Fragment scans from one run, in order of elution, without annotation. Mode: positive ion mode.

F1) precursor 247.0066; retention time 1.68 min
90.9027   187
97.0108   58
108.9145   104
109.9821   40
123.0092   35
123.9898   42
125.0011   183
125.9712   40
126.9171   59
135.9293   31
140.9954   179
143.0129   601
143.9832   385
145.9713   52
153.8922   276
153.9449   33
157.0088   45
159.0079   1000
161.9961   73
168.9194   230
168.9928   339
171.9053   409
171.9823   34
180.8914   36
186.8860   46
186.9284   580
187.0022   899
187.9279   66
189.9154   257
204.9406   41

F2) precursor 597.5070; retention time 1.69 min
95.0118   49
136.9772   77
155.9339   51
157.9736   42
170.9589   52
172.9929   67
175.9910   66
186.9897   48
245.9325   69
246.9265   70
247.9336   83
248.9187   54
256.9663   56
299.9307   76
321.9202   50
395.4799   68
412.9600   44
442.4957   97
451.4940   88
453.9355   42
454.9502   38
472.4812   50
489.4776   75
498.4994   37
507.4970   156
519.4917   426
519.9846   50
528.4963   1000
528.6884   42
529.0027   285
529.5099   120
537.5062   169
538.4944   46
545.4952   104
545.9934   77
565.9628   84

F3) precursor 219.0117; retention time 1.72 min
72.9338   33
87.0038   36
99.0027   47
108.0100   32
116.0074   53
134.9601   92
140.9964   122
141.1339   41
143.9308   58
143.9830   285
144.9206   33
145.9774   68
152.9658   34
158.0236   53
158.9538   72
159.0068   1000
160.0121   31
161.9976   116
162.9791   42
168.9265   36
171.0033   51
175.0400   30
177.0198   36
178.9703   39
196.0414   34
196.9220   31
205.9530   48
219.0099   66

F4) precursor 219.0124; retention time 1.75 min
99.0043   51
117.0605   42
118.0052   37
119.9922   34
120.9901   40
140.9969   128
142.9734   37
143.9852   460
144.9874   36
145.9825   46
158.0683   40
158.9557   62
159.0074   1000
160.0058   51
161.0038   84
177.0187   45
190.9644   33
201.0049   57
219.0116   205

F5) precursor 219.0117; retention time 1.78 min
95.0100   36
97.0039   114
125.9724   65
132.9955   47
134.9404   30
140.9420   40
140.9980   64
143.9323   67
143.9832   387
144.9770   43
158.9541   163
159.0053   1000
161.9431   32
194.9966   34
219.0112   115

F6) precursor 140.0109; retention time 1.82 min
76.9629   68
77.0197   52
78.9958   371
79.9827   89
80.9911   153
81.0124   57
88.9859   46
90.9892   125
94.9753   42
94.9998   51
97.0069   1000
99.0036   953
101.9997   59
106.9654   55
109.0137   79
110.9907   82
119.0150   75
120.0252   77
122.0192   70
124.9610   190
125.9750   111
126.9704   63
126.9905   101

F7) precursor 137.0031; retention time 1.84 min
73.9783   35
77.9888   132
83.0179   33
86.0014   130
86.9929   487
87.9279   45
87.9992   43
89.0415   32
95.0087   1000
95.9988   563
96.9962   54
102.9537   84
104.0148   498
105.0092   108
107.9952   44
108.0076   46
108.9933   36
109.9875   51
116.0057   213
118.9939   37
125.0131   44
129.0091   48

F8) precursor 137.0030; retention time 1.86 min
77.0007   42
77.9874   274
86.0021   303
86.9929   546
95.0091   1000
95.9986   730
97.0055   44
102.9530   32
104.0142   613
108.0189   47
109.9869   31
116.0054   110
120.9632   31

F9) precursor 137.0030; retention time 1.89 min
69.9794   34
72.9376   44
77.9869   150
78.9783   35
86.0021   358
86.9931   957
87.0198   86
87.9965   170
90.0025   48
94.9797   48
95.0097   741
95.9281   65
95.9988   1000
96.9880   50
97.0041   197
97.9173   44
104.0139   734
105.0083   83
108.0093   41
109.0111   31
110.0105   33
116.0067   231
118.9486   40
123.9541   39
124.9759   37
125.0107   60

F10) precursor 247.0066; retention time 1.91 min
90.9010   137
97.0081   39
108.9144   97
109.9774   45
125.0014   125
126.9272   42
140.9963   109
143.0134   440
143.9842   291
153.8941   106
159.0076   1000
168.9189   240
168.9908   182
171.9063   327
171.9794   39
186.9288   665
187.0007   530
189.9147   142
204.9395   60

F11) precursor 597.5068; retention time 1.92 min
95.0097   53
117.0693   32
136.9759   77
154.9828   77
155.9371   42
156.9854   42
170.9602   70
172.9858   45
174.9880   58
247.9342   82
321.9325   47
340.9260   33
395.4845   43
442.4869   41
451.4945   71
498.4903   82
498.9927   31
507.5034   209
519.4948   141
519.7070   38
519.7471   44
528.4970   1000
529.0054   212
529.4965   109
537.5021   166
538.0048   39
538.5114   41
540.0059   36
545.4919   47
545.9801   34
546.4904   48
565.9727   53

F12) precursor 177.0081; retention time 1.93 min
77.9907   35
86.0033   267
86.9963   139
91.0539   59
95.0091   1000
96.0023   251
97.0047   165
104.0149   628
105.0122   180
109.9884   38
116.0061   171
117.0036   123
118.0002   58
125.0113   116
126.0122   71
146.0082   81
147.0084   60

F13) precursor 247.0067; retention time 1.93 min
90.9032   187
97.0087   33
99.0026   34
124.9993   234
126.9232   40
140.9967   146
142.0620   33
143.0120   380
143.9841   416
153.8944   333
159.0073   1000
160.0003   30
161.0100   36
168.9172   247
168.9912   336
171.9053   463
186.9278   751
187.0025   465
187.9308   43
189.9148   116
204.9391   50

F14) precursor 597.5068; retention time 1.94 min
81.0636   41
136.9724   70
154.9839   111
170.9571   129
172.9952   179
175.9826   72
186.9895   47
247.9312   102
268.9207   39
321.9374   59
341.9400   64
395.4846   70
404.4930   36
433.9515   45
442.4904   63
451.4885   51
451.9420   54
452.0073   38
453.9470   57
454.9211   53
472.5004   49
498.4959   97
507.5029   178
519.4930   291
519.9893   112
527.5007   34
528.5002   1000
529.0007   174
529.4979   97
537.5106   80
545.4818   83
545.9717   80
556.9883   40
563.9713   36
565.9738   95
566.9583   46

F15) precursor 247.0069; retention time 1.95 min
90.9017   82
99.0039   38
105.9074   38
108.9135   127
109.9789   53
125.0024   185
125.9764   68
126.9248   36
140.9966   255
142.9752   42
143.0123   289
143.9837   269
144.9351   60
153.8942   142
155.8898   36
157.0128   33
159.0071   1000
160.0105   30
168.9189   562
168.9913   253
171.0917   30
171.9034   623
171.9777   31
186.9276   673
187.0030   646
189.9159   219
190.9166   52
204.9416   69

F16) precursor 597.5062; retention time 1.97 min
152.9452   47
154.9862   73
155.9319   39
170.9545   47
172.9975   98
247.9275   37
320.9263   35
321.9329   37
395.4862   38
433.9449   52
442.4906   32
451.4845   44
453.9572   48
467.0126   33
472.4805   39
472.9932   51
498.4939   44
507.4998   149
519.5001   183
520.4806   36
527.4821   30
528.4996   1000
528.9959   178
529.4932   130
537.5057   150
538.0182   37
540.9933   38
545.9768   56
565.9683   65
566.9738   50

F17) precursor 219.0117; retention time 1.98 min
90.9877   46
97.0074   58
99.0038   88
105.0467   35
105.9678   37
107.9601   32
110.9842   45
115.0564   40
121.9382   30
134.9568   39
140.9975   127
141.9854   33
143.9301   158
143.9839   302
145.0785   56
147.0189   54
152.9715   49
157.0126   58
158.9547   255
159.0070   1000
160.0047   31
161.0133   35
166.9510   39
196.9623   42
200.9967   40
219.0103   241

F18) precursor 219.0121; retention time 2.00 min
95.9410   54
97.0073   51
98.0078   71
99.0053   76
108.0440   61
110.9977   48
115.9161   52
118.9471   33
125.9730   85
127.0020   51
137.0402   40
140.9950   118
143.9288   45
143.9831   530
145.0191   50
145.0997   49
145.9825   117
152.9656   44
153.9289   48
154.0584   53
157.0235   108
158.9549   324
159.0069   1000
161.0104   35
161.9973   42
168.9641   45
179.0538   39
192.9655   115
194.9930   36
201.0001   147
203.9934   42
216.9880   76
219.0108   121

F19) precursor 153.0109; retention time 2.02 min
76.9486   42
78.9968   317
79.0177   88
80.0140   43
87.9083   33
88.9607   61
90.9476   60
90.9790   154
95.0250   44
96.9830   36
97.0087   1000
99.0148   79
101.0150   97
104.9563   41
104.9950   276
108.9901   83
109.0117   245
110.0201   218
118.0146   71
118.9885   33
120.9869   32
122.9716   119
123.0076   217
125.0549   32
128.9720   46
132.0106   65
138.9865   56
138.9998   60
140.9817   247
141.0169   372
141.9906   39
142.9775   40
142.9947   66
148.9806   44
150.9660   40

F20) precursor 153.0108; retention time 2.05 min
72.9264   38
78.9963   352
87.9073   32
88.9633   50
88.9917   70
97.0080   1000
100.0051   32
101.0150   212
104.9566   52
104.9968   68
106.9755   47
108.9893   130
109.0132   98
110.0201   119
118.0148   184
120.9772   30
122.9699   110
123.0080   176
124.9991   34
137.9269   33
140.9243   39
140.9793   230
141.0182   310
141.9891   187
142.9986   41

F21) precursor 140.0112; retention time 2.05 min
78.9851   49
78.9976   159
80.0013   45
80.0221   47
80.9923   212
88.9946   181
94.9842   52
96.0064   96
97.0075   779
99.0035   1000
99.9782   141
100.9957   56
101.9960   128
104.9616   71
106.9898   71
108.9714   262
108.9977   84
109.9804   47
110.0081   123
117.0178   104
122.9505   47
122.9708   105
123.9950   48
124.9659   166
125.0040   44
125.9612   69
127.9545   79

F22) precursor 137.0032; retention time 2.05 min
74.0061   50
77.9894   321
80.0099   33
81.0153   38
86.0029   235
86.9922   973
87.0859   40
87.9975   95
92.8908   38
94.9853   37
95.0093   1000
95.9987   644
97.0082   94
104.0140   759
105.0056   39
106.9804   38
108.0192   133
108.9927   63
109.9871   38
110.9820   37
113.0179   43
116.0039   88
116.9978   90
118.9917   79
119.9192   33
121.9071   34
124.9394   33
125.0123   152

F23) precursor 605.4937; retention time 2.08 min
95.0093   75
122.9427   34
137.9246   102
144.9885   51
151.9995   34
152.9477   574
153.0098   40
153.9480   52
155.9341   94
168.9602   57
170.9573   1000
171.9557   37
172.9534   59
173.9443   103
188.9683   229
219.1107   31
238.9553   31
247.9350   81
265.9416   65
287.9984   39
313.0543   39
319.9333   41
433.9467   60
536.4858   86
544.4905   60
545.0013   40
545.4894   979
545.9367   31
545.9946   236
546.0849   39
546.5026   75
565.9680   136
566.4882   62
566.9861   32
575.4876   188
575.9908   38

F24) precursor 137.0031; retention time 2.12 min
77.9870   218
86.0021   253
86.9920   702
87.9290   94
87.9963   41
91.9874   33
95.0095   1000
95.9987   624
96.1323   33
96.9950   57
97.0105   57
99.0037   70
100.0017   38
104.0143   493
105.0081   41
108.0089   49
116.0068   39
116.9967   36
118.0035   45
125.0121   65

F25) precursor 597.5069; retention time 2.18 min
95.0077   61
116.0101   48
131.0463   46
136.9710   66
144.0023   44
149.0349   43
154.9863   150
158.0152   43
158.9780   69
166.0279   43
168.9670   46
172.9989   98
177.0553   54
181.9970   54
191.0048   70
246.9279   46
247.9375   42
321.9261   52
342.9174   58
395.4846   45
433.9468   43
442.4846   105
451.4455   42
451.4906   114
498.4880   57
507.5028   74
519.4909   274
519.6737   105
528.4993   1000
529.0127   72
536.4817   43
537.5018   207
538.0217   44
545.9561   88
565.9728   94
566.9550   81

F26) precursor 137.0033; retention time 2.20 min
69.9680   48
74.0116   101
76.9998   69
77.9879   320
78.9943   37
80.0112   69
86.0039   324
86.9659   61
86.9919   850
90.9504   48
95.0094   916
95.9989   1000
96.0631   38
96.9966   39
102.9533   82
104.0147   936
108.0116   54
108.9961   30
109.9881   37
111.0054   44
113.0072   35
116.0061   427
118.0049   36
118.9501   33
122.9678   35
125.0115   241

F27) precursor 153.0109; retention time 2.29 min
72.9346   35
78.9969   308
79.0202   85
88.9914   71
90.9788   115
97.0085   1000
101.0156   53
101.0852   33
104.9962   231
106.9729   62
108.9711   35
108.9893   59
109.0097   91
110.0183   268
118.0181   167
120.9419   42
123.0090   96
127.0071   34
132.0146   34
140.9816   351
141.0182   268
141.9840   49
143.0211   44
144.9137   34
150.9640   47
153.0095   52

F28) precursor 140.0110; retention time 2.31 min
69.9699   128
78.9988   292
80.9915   216
90.9829   48
92.9929   100
97.0088   1000
99.0039   574
110.0111   333
110.9846   65
111.9937   72
115.0152   53
117.0033   144
119.0179   126
119.9982   109
123.9773   87
124.9387   84
124.9642   183
125.0010   134
125.9769   235
133.9943   104

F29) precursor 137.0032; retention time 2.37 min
76.9964   64
77.9875   165
78.0139   56
84.9567   33
86.0034   285
86.9937   778
87.9304   63
88.0011   35
88.9878   34
91.9757   43
95.0091   1000
95.9989   743
97.0044   126
102.9529   46
104.0146   739
108.0107   56
116.0058   193
120.9625   50
125.0134   35

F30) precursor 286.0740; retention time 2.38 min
78.0459   162
79.0193   239
98.9735   109
102.0475   147
104.0138   124
117.9862   99
122.0383   219
124.0284   108
134.9804   193
137.0592   1000
138.0614   146
139.0659   96
144.0773   124
145.0650   100
145.0840   173
152.9897   302
159.0522   129
160.0012   124
163.1197   132
165.9933   109
173.9922   104
179.0034   146
197.0178   332
211.0136   107
215.0232   203
218.0859   143
218.9842   112
228.0325   252
232.0605   144
239.0237   254
240.0263   158
242.0479   175
252.0233   391
257.0085   170
279.0533   94
284.0533   108

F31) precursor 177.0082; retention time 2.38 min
76.9968   79
77.9876   70
86.0028   286
86.9961   179
87.9953   98
91.0544   31
95.0096   1000
96.0058   347
97.0063   146
104.0144   435
105.0123   164
108.9948   61
116.0058   188
117.0031   163
117.9993   104
125.0106   128
126.0101   72
146.0077   103
147.0067   86

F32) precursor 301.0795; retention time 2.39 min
79.0213   230
105.0720   187
120.0446   179
120.9448   190
122.0369   264
134.9561   153
136.9368   375
137.0206   252
137.0604   1000
138.0643   177
149.0581   174
151.9593   182
152.9715   419
156.1730   179
161.9454   141
164.9419   144
167.0708   357
168.9668   338
170.0187   168
180.9853   326
184.0069   138
189.0099   228
195.9908   149
212.0869   133
220.9991   144
223.0710   203
223.9439   171
225.0117   200
232.0198   170
241.0704   215
245.0345   187
253.0524   182
268.0299   151
279.0526   173
297.0679   247
299.0739   179

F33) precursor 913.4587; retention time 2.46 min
107.0495   135
126.0914   315
143.1182   166
144.1023   316
145.1064   31
206.1181   851
207.1201   110
291.1706   327
292.1573   203
309.1818   651
310.1850   93
457.2354   1000
458.2393   218
467.2140   36
468.2198   44

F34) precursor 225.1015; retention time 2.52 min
96.0550   62
107.0626   51
110.0653   92
124.9713   83
134.9753   97
136.9935   63
137.0151   56
143.9758   52
144.0808   75
145.0840   57
154.8423   29
155.0235   64
156.9720   111
159.0061   92
164.9805   49
165.0086   141
165.0716   44
167.0677   104
170.0899   31
184.0209   65
184.0987   22
196.1078   62
210.0680   53
225.1021   1000

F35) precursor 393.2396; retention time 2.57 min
239.1255   477
240.1286   33
393.2376   1000

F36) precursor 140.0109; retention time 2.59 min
78.9599   104
78.9937   71
79.0188   82
80.9901   110
81.0153   75
88.9928   168
89.9991   123
90.9884   96
92.9922   74
97.0071   1000
99.0037   744
106.9793   53
109.9761   44
110.0068   123
111.0986   148
117.0152   199
117.9760   94
118.9793   76
119.0162   233
124.9650   513
125.0003   141
125.9752   223
127.9874   61

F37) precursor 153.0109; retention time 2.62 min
74.9268   82
78.9960   286
79.0161   43
90.9785   91
92.9353   43
93.0129   40
96.9780   47
97.0074   1000
101.0159   43
104.9551   30
104.9958   143
106.9766   58
107.0102   39
109.0135   188
110.0200   217
111.0191   95
115.0182   123
118.0178   104
120.9407   37
122.9596   107
123.0092   308
123.0586   50
124.9830   33
125.0071   35
125.9616   54
127.0056   85
132.0162   57
132.9610   33
139.0017   78
140.9608   89
140.9807   374
141.0155   185
141.9866   45
142.9994   34
144.9120   55
146.9735   38

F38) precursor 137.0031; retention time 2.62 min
76.9997   39
77.9877   342
78.0139   56
79.0027   32
79.0202   51
86.0012   150
86.9936   883
87.9523   39
90.9479   34
92.0223   48
92.9850   35
94.9862   42
95.0086   1000
95.9987   611
97.0031   79
99.0046   97
102.9527   63
104.0137   631
105.0071   50
106.9994   45
107.9906   44
108.0147   42
116.0058   138
125.0123   102

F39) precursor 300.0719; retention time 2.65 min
85.0262   217
95.0132   147
97.0298   213
99.9801   123
112.9906   275
116.0496   110
116.9295   109
116.9855   139
120.0523   110
120.9430   188
127.0432   120
128.9843   194
135.0428   304
137.0127   148
142.0564   126
145.0674   284
152.9579   115
158.0336   177
160.0298   139
185.0950   123
196.9837   117
198.0609   116
209.0179   232
211.0769   114
219.0183   185
222.0606   297
224.0826   126
226.0723   180
237.0274   186
242.0959   112
243.0720   145
243.1024   1000
244.1074   211
257.0502   123
285.1181   120
290.0403   115

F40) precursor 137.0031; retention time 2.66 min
71.0062   48
74.0109   35
76.9971   30
77.9867   128
86.0036   61
86.9915   521
87.0760   51
87.9903   53
95.0095   1000
95.9984   534
97.0039   43
101.9966   53
104.0141   556
107.9917   33
108.0080   42
116.0070   141
125.0132   38

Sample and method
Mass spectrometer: Maxis II HD Bruker q-TOF
Study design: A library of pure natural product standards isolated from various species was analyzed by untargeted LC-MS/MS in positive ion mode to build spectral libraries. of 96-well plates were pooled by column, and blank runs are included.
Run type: standard
Dataset: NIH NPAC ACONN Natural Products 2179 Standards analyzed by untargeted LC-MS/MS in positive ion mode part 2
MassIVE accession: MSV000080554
